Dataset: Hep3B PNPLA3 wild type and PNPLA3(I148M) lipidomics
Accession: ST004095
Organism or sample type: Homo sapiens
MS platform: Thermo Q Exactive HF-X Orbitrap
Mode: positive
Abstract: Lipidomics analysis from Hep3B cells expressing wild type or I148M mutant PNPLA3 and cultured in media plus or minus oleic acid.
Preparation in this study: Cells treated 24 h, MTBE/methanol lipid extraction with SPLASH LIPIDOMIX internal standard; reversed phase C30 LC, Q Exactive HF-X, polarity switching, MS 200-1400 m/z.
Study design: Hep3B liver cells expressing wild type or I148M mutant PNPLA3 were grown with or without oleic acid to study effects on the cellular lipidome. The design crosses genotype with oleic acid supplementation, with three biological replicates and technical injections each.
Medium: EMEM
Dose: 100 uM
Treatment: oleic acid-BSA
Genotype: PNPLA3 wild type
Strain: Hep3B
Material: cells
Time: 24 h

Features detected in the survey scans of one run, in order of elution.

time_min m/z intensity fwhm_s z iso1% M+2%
18.51 804.682 1.7e6 21 1 54 18
18.51 830.697 1.5e6 27 1 54 -
18.51 696.649 1.4e6 5 1 55 18
18.51 865.708 1.3e6 5 - - -
18.51 776.748 1.0e6 5 1 59 -
18.51 518.493 7.5e5 5 - - -
18.51 1032.819 6.3e5 5 1 62 -
18.51 670.633 5.7e5 11 - - -
18.52 865.768 5.8e6 9 - - -
18.52 940.796 4.0e6 5 1 75 -
18.52 1449.978 1.3e6 6 1 97 -
18.52 909.743 8.8e5 5 1 80 -
18.52 1471.957 6.6e5 7 1 92 58
18.52 819.647 6.2e5 9 - - -
18.54 914.780 2.8e6 6 1 70 -
18.54 945.753 1.2e6 5 1 64 27
18.54 1351.371 9.7e5 4 1 112 67
18.54 919.738 9.1e5 5 - - -
18.55 1428.990 1.9e6 9 1 94 48
18.55 383.330 1.6e6 5 - - -
18.55 367.336 8.6e5 7 1 33 -
18.55 1350.372 5.7e5 4 - - -
18.57 765.679 6.1e6 18 - - -
18.57 845.662 1.2e6 10 - - -
18.57 522.561 6.6e5 4 - - -
18.57 802.764 6.5e5 10 1 69 -
18.58 636.665 8.0e6 4 1 45 10
18.58 918.811 5.4e6 10 1 90 39
18.58 897.751 3.7e6 6 1 46 -
18.58 871.735 2.7e6 5 - - -
18.58 923.766 2.6e6 6 1 64 19
18.58 577.519 2.2e6 17 1 40 -
18.58 945.822 1.5e6 6 - - -
18.58 658.647 9.3e5 4 1 61 -
18.58 868.786 9.1e5 5 - - -
18.58 680.702 8.2e5 4 1 45 -
18.58 883.776 7.9e5 4 1 73 -
18.58 887.707 6.7e5 4 - - -
18.58 939.738 6.3e5 4 1 59 -
18.60 857.759 9.5e5 7 1 58 -
18.60 913.723 8.4e5 9 1 60 32
18.61 836.733 3.4e6 4 1 67 -
18.61 795.647 3.1e6 16 - - -
18.61 862.749 2.6e6 5 1 76 -
18.61 811.621 8.9e5 17 1 57 -
18.61 1364.959 8.5e5 11 1 84 26
18.64 902.817 1.8e6 10 1 56 24
18.64 921.694 6.5e5 4 1 51 -
18.66 1390.975 5.1e6 12 1 89 43
18.66 916.739 2.7e6 5 1 64 -
18.66 872.710 2.6e6 28 1 62 22
18.67 678.675 3.2e6 8 1 46 11
18.67 660.665 2.5e6 7 1 51 -
18.67 700.659 1.1e6 7 - - -
18.67 1373.947 8.5e5 13 1 81 -
18.69 942.754 4.4e6 6 1 65 27
18.69 896.739 1.8e6 8 - - -
18.69 846.695 1.3e6 27 1 62 -
18.69 1455.005 1.2e6 9 1 97 53
18.69 947.710 9.2e5 5 1 63 -
18.69 911.709 6.2e5 7 - - -
18.70 1421.941 1.5e6 8 1 94 -
18.70 547.472 8.2e5 24 1 37 -
18.72 796.650 1.5e6 16 - - -
18.72 295.226 8.8e5 9 1 27 -
18.73 369.351 4.0e6 9 1 28 -
18.73 1399.963 3.2e6 10 1 99 41
18.73 916.795 3.0e6 16 1 91 -
18.73 707.606 1.8e6 15 - - -
18.73 663.571 1.4e6 7 1 53 -
18.73 922.753 9.7e5 9 - - -
18.73 277.216 8.5e5 8 - - -
18.73 757.630 8.1e5 8 1 56 -
18.73 685.554 7.1e5 7 1 54 -
18.73 727.667 6.4e5 10 1 43 -
18.75 968.769 3.1e6 5 1 73 34
18.75 845.662 1.8e6 6 1 33 -
18.75 726.659 8.2e5 6 - - -
18.75 861.635 6.3e5 5 1 54 -
18.75 736.681 6.0e5 4 - - -
18.76 778.691 5.0e6 17 1 60 22
18.76 752.676 3.2e6 8 1 53 17
18.76 967.818 2.4e6 18 - - -
18.76 887.651 1.1e6 7 1 52 27
18.76 783.645 1.1e6 6 1 51 -
18.76 828.710 7.9e5 13 - - -
18.78 871.678 3.5e6 7 1 40 -
18.78 966.811 8.6e5 9 - - -
18.79 942.809 1.9e6 10 1 71 -
18.79 573.487 1.1e6 14 1 39 -
18.79 776.749 1.1e6 6 1 73 24
18.80 1425.978 5.2e6 9 1 88 40
18.80 1493.021 2.8e6 10 1 91 -
18.80 1447.956 2.3e6 10 1 89 61
18.80 802.764 2.2e6 4 1 50 -
18.80 784.754 8.9e5 5 1 48 -
18.80 904.794 8.4e5 5 1 75 -
18.80 824.746 7.6e5 5 - - -
18.80 602.522 6.6e5 8 - - -
18.80 750.733 6.0e5 4 - - -
18.82 790.761 2.0e6 4 1 56 15
18.82 954.788 2.0e6 5 1 62 49
18.82 878.777 7.5e5 7 1 57 -
18.83 909.748 7.1e5 8 1 67 37
18.83 1426.389 6.9e5 4 1 77 -
18.85 897.694 4.3e6 11 1 58 19
18.85 866.779 2.5e6 5 1 60 28
18.85 928.771 1.7e6 6 1 52 38
18.85 913.668 1.4e6 11 1 66 -
18.85 883.732 6.9e5 10 1 64 -
18.85 896.818 6.7e5 7 - - -
18.86 854.723 1.5e6 17 1 54 -
18.86 599.503 7.1e5 15 - - -
18.86 840.762 6.8e5 8 - - -
18.88 968.769 7.1e6 5 1 74 31
18.88 902.816 5.3e6 4 1 71 -
18.88 876.800 3.7e6 4 1 52 -
18.88 973.726 1.1e6 5 1 76 35
18.88 682.614 1.1e6 4 - - -
18.88 995.782 1.0e6 6 1 82 29
18.89 942.754 5.4e6 5 1 65 -
18.89 1404.989 1.1e6 11 1 100 45
18.89 947.710 7.8e5 4 1 66 -
18.91 919.755 7.0e6 11 1 49 -
18.91 1451.994 2.6e6 10 1 93 47
18.91 964.795 8.1e5 6 1 82 -
18.91 488.482 7.5e5 4 1 34 -
18.91 810.666 7.1e5 11 - - -
18.91 938.780 6.6e5 6 1 63 -
18.92 804.710 4.7e6 12 1 58 -
18.92 1473.971 1.4e6 10 1 90 55
18.92 923.710 1.4e6 8 1 72 25
18.92 871.679 1.3e6 5 - - -
18.95 1431.005 3.5e6 10 1 81 39
18.95 968.823 1.6e6 26 1 70 30
18.95 809.661 1.1e6 11 - - -
18.95 947.839 9.9e5 23 1 57 -
18.95 994.841 7.8e5 10 1 86 42
18.97 921.827 2.3e6 15 1 49 -
18.97 899.762 1.5e6 7 1 50 -
18.97 925.779 1.4e6 11 1 64 21
18.98 847.677 6.1e6 7 1 66 20
18.98 821.662 5.3e6 5 1 53 -
18.98 894.809 3.1e6 7 1 60 -
18.98 863.651 2.0e6 7 1 63 22
18.98 837.637 1.3e6 6 1 61 -
18.98 896.710 9.7e5 5 - - -
18.98 1478.007 5.6e5 6 - - -
19.00 898.755 1.3e6 8 - - -
19.01 907.724 6.6e5 12 1 65 -
19.01 1498.048 5.8e5 5 - - -
19.03 1495.036 3.4e6 18 1 88 -
19.04 367.336 1.9e6 4 - - -
19.04 992.827 1.3e6 4 1 61 -
19.04 789.623 1.3e6 8 - - -
19.06 822.715 4.5e6 8 1 57 -
19.06 1457.021 3.4e6 8 1 76 38
19.06 1393.994 2.3e6 12 1 46 -
19.06 808.739 1.5e6 9 1 66 -
19.06 966.811 8.4e5 12 - - -
19.06 297.242 7.7e5 7 - - -
19.06 766.755 7.7e5 4 - - -
19.06 313.143 7.4e5 79 - - -
19.06 878.816 6.9e5 7 - - -
19.06 687.568 6.8e5 5 - - -
19.06 1375.963 6.0e5 13 - - -
19.06 679.635 5.9e5 58 - - -
19.07 369.351 3.0e6 9 1 30 -
19.07 1515.349 1.5e6 6 1 117 68
19.07 682.614 1.3e6 6 - - -
19.07 792.776 1.1e6 6 - - -
19.07 709.623 1.1e6 5 - - -
19.07 504.040 9.5e5 85 - - -
19.07 217.104 9.0e5 19 - - -
19.07 786.223 8.1e5 10 - - -
19.07 799.271 7.2e5 10 - - -
19.07 760.524 6.7e5 7 - - -
19.08 813.637 5.8e6 13 1 60 21
19.08 495.441 5.7e6 6 1 31 -
19.08 848.732 5.5e6 9 1 54 19
19.08 787.622 4.2e6 8 1 66 -
19.08 467.409 3.6e6 7 1 37 -
19.08 1541.364 3.0e6 5 1 93 62
19.08 745.628 1.9e6 4 - - -
19.08 523.473 1.8e6 5 1 48 -
19.08 1546.320 1.4e6 7 - - -
19.08 1520.302 1.2e6 5 1 102 56
19.08 854.723 1.1e6 5 - - -
19.08 904.832 8.6e5 9 1 67 -
19.08 949.724 8.6e5 8 1 61 -
19.08 800.683 8.0e5 29 - - -
19.08 999.741 7.2e5 4 - - -
19.08 451.414 7.0e5 5 - - -
19.08 408.368 6.5e5 43 - - -
19.08 714.657 6.3e5 13 - - -
19.08 1563.297 6.2e5 5 - - -
19.08 1490.336 5.9e5 4 - - -
19.08 1423.017 5.8e5 10 - - -
19.10 493.425 7.3e6 7 1 40 -
19.10 750.696 3.9e6 5 1 54 19
19.10 520.508 3.7e6 5 1 49 -
19.10 1392.990 3.2e6 10 - - -
19.10 1547.324 2.5e6 6 1 42 -
19.10 1401.979 2.4e6 12 1 97 -
19.10 1567.380 2.2e6 7 1 128 106
19.10 1572.335 1.4e6 7 1 108 81
19.10 802.764 1.3e6 9 1 56 -
19.10 835.756 1.2e6 11 - - -
19.10 724.682 1.1e6 4 - - -
19.10 946.835 1.1e6 23 - - -
19.10 214.457 9.4e5 12 - - -
19.10 279.231 6.3e5 11 - - -
19.10 715.659 5.7e5 4 - - -
19.11 968.770 6.7e6 5 1 71 -
19.11 892.795 5.6e6 9 1 63 -
19.11 778.763 1.7e6 4 1 46 -
19.11 776.748 9.5e5 4 1 79 -
19.13 906.754 4.0e6 7 1 59 20
19.13 944.823 1.1e6 10 - - -
19.14 943.814 7.9e5 14 - - -
19.14 930.848 6.0e5 6 - - -
19.14 551.500 5.9e5 12 - - -
19.16 547.472 6.6e6 13 1 38 -
19.16 839.652 5.2e6 12 1 49 -
19.16 825.684 2.8e6 12 - - -
19.16 892.739 1.4e6 6 - - -
19.16 1423.959 1.1e6 12 1 108 -
19.16 861.772 9.8e5 11 - - -
19.16 811.918 7.1e5 4 - - -
19.17 1427.993 6.0e6 10 1 99 42
19.17 873.693 5.7e6 7 1 56 -
19.17 830.724 4.0e6 16 1 54 -
19.17 1449.971 2.4e6 9 - - -
19.17 889.667 2.1e6 8 1 81 37
19.17 518.493 1.8e6 4 - - -
19.17 1403.986 9.5e5 17 - - -
19.17 801.691 9.1e5 13 - - -
19.17 527.434 7.1e5 18 - - -
19.19 623.503 5.7e5 13 - - -
19.20 847.679 1.8e6 6 1 66 -
19.20 950.780 1.8e6 6 1 67 22
19.20 883.759 8.8e5 4 - - -
19.20 1675.387 7.4e5 4 - - -
19.20 1649.370 6.7e5 5 1 74 -
19.20 863.650 6.3e5 4 - - -
19.20 1643.409 6.2e5 4 1 117 -
19.22 899.709 6.9e6 6 1 62 23
19.22 915.683 2.5e6 7 1 65 -
19.22 1450.978 2.5e6 12 - - -
19.22 1593.396 1.4e6 13 - - -
19.22 1670.430 1.2e6 6 - - -
19.22 841.656 1.2e6 12 - - -
19.22 1696.446 1.0e6 5 1 53 -
19.22 932.769 9.3e5 12 - - -
19.22 1000.900 8.8e5 38 - - -
19.23 575.503 6.8e6 16 1 38 -
19.23 549.487 5.7e6 16 1 42 -
19.23 874.749 4.5e6 11 1 58 22
19.23 601.518 3.4e6 13 - - -
19.23 573.487 2.3e6 12 1 37 -
19.23 860.770 1.5e6 12 - - -
19.23 1619.410 1.4e6 8 1 104 59
19.23 1624.367 9.8e5 10 1 111 50
19.23 865.662 9.2e5 5 - - -
19.23 933.773 8.9e5 12 - - -
19.23 411.361 8.2e5 4 - - -
19.23 524.475 5.8e5 5 - - -
19.25 519.440 3.6e6 11 1 51 -
19.25 1598.351 8.2e5 11 1 94 -
19.25 1646.429 7.1e5 16 - - -
19.25 826.689 7.0e5 12 - - -
19.25 790.589 6.2e5 8 - - -
19.25 400.321 5.8e5 25 - - -
19.26 1454.009 5.0e6 9 1 97 46
19.26 577.518 3.5e6 6 1 46 -
19.26 724.681 2.2e6 5 - - -
19.26 1475.985 2.2e6 11 1 86 47
19.26 754.691 1.8e6 5 - - -
19.26 1594.400 1.7e6 14 1 57 -
19.26 719.649 1.1e6 93 - - -
19.26 681.595 9.2e5 35 - - -
19.26 793.666 6.7e5 5 - - -
19.26 313.273 6.5e5 19 - - -
19.28 535.378 1.9e6 5 1 40 -
19.28 671.502 1.8e6 5 - - -
19.28 1655.392 1.6e6 4 1 104 53
19.28 467.315 1.5e6 5 - - -
19.28 1681.405 1.4e6 5 1 152 -
19.28 602.522 1.2e6 14 - - -
19.28 659.506 1.2e6 5 - - -
19.28 509.362 1.1e6 4 - - -
19.28 468.389 9.0e5 224 - - -
19.28 441.299 8.6e5 6 - - -
19.28 331.190 6.1e5 7 - - -
19.28 237.112 6.1e5 5 - - -
19.29 936.742 3.4e6 5 1 65 19
19.29 901.646 2.7e6 5 1 75 39
19.29 725.686 1.8e6 21 1 48 -
19.29 781.612 1.8e6 5 1 68 -
19.29 603.440 1.6e6 5 - - -
19.29 1250.136 1.6e6 5 1 70 48
19.29 713.550 1.5e6 5 1 53 -
19.29 739.567 1.3e6 5 1 44 -
19.29 1743.403 1.2e6 4 1 134 -
19.29 399.252 1.2e6 8 - - -
19.29 1268.161 1.1e6 5 - - -
19.29 577.424 1.0e6 5 - - -
19.29 551.502 1.0e6 5 - - -
19.29 455.315 9.3e5 5 - - -
19.29 1407.003 9.0e5 10 1 58 -
19.29 1707.422 7.8e5 5 - - -
19.29 1686.364 6.8e5 4 - - -
19.29 523.377 6.6e5 5 - - -
19.29 591.440 6.6e5 5 - - -
19.31 975.740 1.8e6 6 1 63 -
19.31 945.824 1.4e6 7 - - -
19.31 958.785 9.2e5 5 - - -
19.31 939.742 8.3e5 4 - - -
19.31 991.714 8.0e5 4 1 70 -
19.32 949.725 1.3e6 4 1 75 -
19.32 1267.156 8.1e5 4 - - -
19.34 856.738 4.5e6 13 1 63 -
19.34 1433.021 2.6e6 13 1 90 42
19.34 1023.816 9.1e5 4 - - -
19.34 860.731 9.0e5 5 - - -
19.34 1222.106 7.5e5 6 1 81 -
19.34 1002.759 6.6e5 4 - - -
19.35 900.765 2.6e6 12 1 67 26
19.35 886.746 1.7e6 8 1 62 -
19.35 866.779 1.6e6 6 1 55 -
19.35 352.245 9.1e5 25 - - -
19.35 536.437 6.5e5 4 - - -
19.37 811.677 4.4e6 15 1 53 -
19.37 865.667 3.0e6 12 1 61 -
19.37 1497.051 2.5e6 17 1 90 49
19.37 599.502 1.3e6 8 1 49 -
19.37 704.630 1.2e6 31 - - -
19.37 828.654 8.1e5 12 - - -
19.37 959.789 6.8e5 6 - - -
19.37 995.849 6.6e5 15 - - -
19.38 545.455 2.1e6 10 1 34 -
19.38 535.472 1.8e6 10 1 31 -
19.38 556.441 1.3e6 34 - - -
19.38 836.734 1.1e6 6 1 60 -
19.38 863.752 9.7e5 14 - - -
19.38 848.753 8.8e5 5 - - -
19.38 760.675 8.6e5 21 - - -
19.38 1607.411 6.7e5 5 1 82 -
19.38 562.490 6.3e5 12 - - -
19.38 686.656 6.2e5 8 - - -
19.39 915.684 4.6e6 8 1 62 -
19.39 785.662 3.5e6 6 1 62 23
19.39 1459.035 3.3e6 11 1 76 49
19.39 936.794 1.4e6 11 - - -
19.39 1747.473 1.3e6 7 1 105 -
19.39 507.440 1.3e6 7 - - -
19.39 563.502 9.5e5 5 - - -
19.39 1696.445 7.1e5 7 1 112 -
19.39 1671.439 6.8e5 14 1 99 -
19.39 787.604 6.8e5 24 - - -
19.39 1006.864 6.2e5 14 - - -
19.39 211.133 6.0e5 31 - - -
19.39 674.619 6.0e5 35 - - -
19.41 754.691 7.9e6 5 1 61 14
19.41 873.693 3.6e6 5 1 72 -
19.41 950.779 3.3e6 7 1 61 -
19.41 911.769 2.5e6 6 1 62 -
19.41 684.611 2.3e6 107 - - -
19.41 937.777 2.1e6 5 1 73 -
19.41 889.666 1.7e6 5 1 49 -
19.41 649.519 1.7e6 6 1 38 -
19.41 801.636 1.4e6 6 - - -
19.41 1721.458 1.2e6 6 1 105 104
19.41 1797.490 1.0e6 5 1 115 76
19.41 904.746 9.5e5 9 - - -
19.41 509.456 7.6e5 8 - - -
19.41 961.799 6.9e5 15 - - -
19.41 481.425 6.7e5 5 - - -
19.41 1660.442 6.6e5 6 - - -
19.41 1772.477 6.4e5 5 1 160 103
19.41 1753.436 6.2e5 8 - - -
19.41 667.661 6.1e5 4 - - -
19.41 819.772 6.1e5 8 - - -
19.41 420.332 5.9e5 16 - - -
19.41 1727.419 5.8e5 6 - - -
19.42 976.794 5.1e6 6 1 76 21
19.42 962.813 1.6e6 6 1 75 23
19.42 778.765 1.5e6 5 1 42 -
19.42 561.487 1.4e6 12 - - -
19.42 621.488 1.3e6 6 - - -
19.42 804.779 1.2e6 6 1 68 -
19.42 1710.459 9.6e5 6 - - -
19.42 230.188 7.7e5 7 - - -
19.42 708.608 7.0e5 23 - - -
19.42 1683.444 6.5e5 5 1 143 -
19.42 230.194 5.7e5 5 - - -
19.44 921.664 1.5e6 4 - - -
19.44 921.880 1.4e6 5 - - -
19.44 1823.504 1.4e6 4 1 106 -
19.44 540.447 1.2e6 305 1 38 -
